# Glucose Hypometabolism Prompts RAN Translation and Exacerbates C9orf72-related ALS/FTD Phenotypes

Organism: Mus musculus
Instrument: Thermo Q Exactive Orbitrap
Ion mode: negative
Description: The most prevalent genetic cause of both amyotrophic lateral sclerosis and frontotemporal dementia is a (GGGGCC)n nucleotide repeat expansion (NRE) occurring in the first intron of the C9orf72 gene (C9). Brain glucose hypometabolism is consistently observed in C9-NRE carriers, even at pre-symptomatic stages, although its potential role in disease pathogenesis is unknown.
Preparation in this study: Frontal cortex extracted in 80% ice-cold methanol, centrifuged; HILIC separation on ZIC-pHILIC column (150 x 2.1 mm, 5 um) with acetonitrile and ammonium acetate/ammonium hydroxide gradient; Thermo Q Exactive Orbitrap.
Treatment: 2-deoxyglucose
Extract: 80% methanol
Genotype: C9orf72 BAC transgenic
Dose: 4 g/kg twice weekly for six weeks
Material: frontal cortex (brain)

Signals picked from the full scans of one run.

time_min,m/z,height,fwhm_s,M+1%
12.99,392.857,6.8e4,17,-
12.99,125.900,5.8e4,23,-
12.99,272.924,5.3e4,19,-
12.99,331.984,4.3e4,19,-
12.99,350.901,3.8e4,17,-
12.99,356.861,3.6e4,21,-
12.99,229.954,3.2e4,19,-
12.99,227.032,2.9e4,10,-
12.99,200.943,2.8e4,31,-
12.99,390.868,2.6e4,12,-
12.99,337.995,2.5e4,10,-
13.01,252.924,2.3e5,15,-
13.01,234.913,1.1e5,17,-
13.01,194.906,9.3e4,15,-
13.01,315.879,5.1e4,17,-
13.01,161.009,4.1e4,17,-
13.01,348.912,2.7e4,12,-
13.01,209.009,2.5e4,29,-
13.03,122.025,2.1e5,12,-
13.03,242.991,5.7e4,9,-
13.03,284.947,4.2e4,8,-
13.03,280.909,3.2e4,24,-
13.03,358.887,2.6e4,18,-
13.06,312.891,9.6e4,15,-
13.06,390.954,5.3e4,18,-
13.06,436.965,4.6e4,10,-
13.06,414.977,4.5e4,8,-
13.06,336.887,4.4e4,24,-
13.06,272.883,3.5e4,18,-
13.06,313.004,2.8e4,19,-
13.06,253.924,2.3e4,13,-
13.06,245.012,2.2e4,8,-
13.08,398.955,9.0e4,9,-
13.08,271.034,6.8e4,19,-
13.08,449.033,5.5e4,10,-
13.08,483.031,4.6e4,8,-
13.08,210.008,4.2e4,10,-
13.08,132.982,3.4e4,44,-
13.10,276.895,2.5e4,18,-
13.10,166.018,2.2e4,10,-
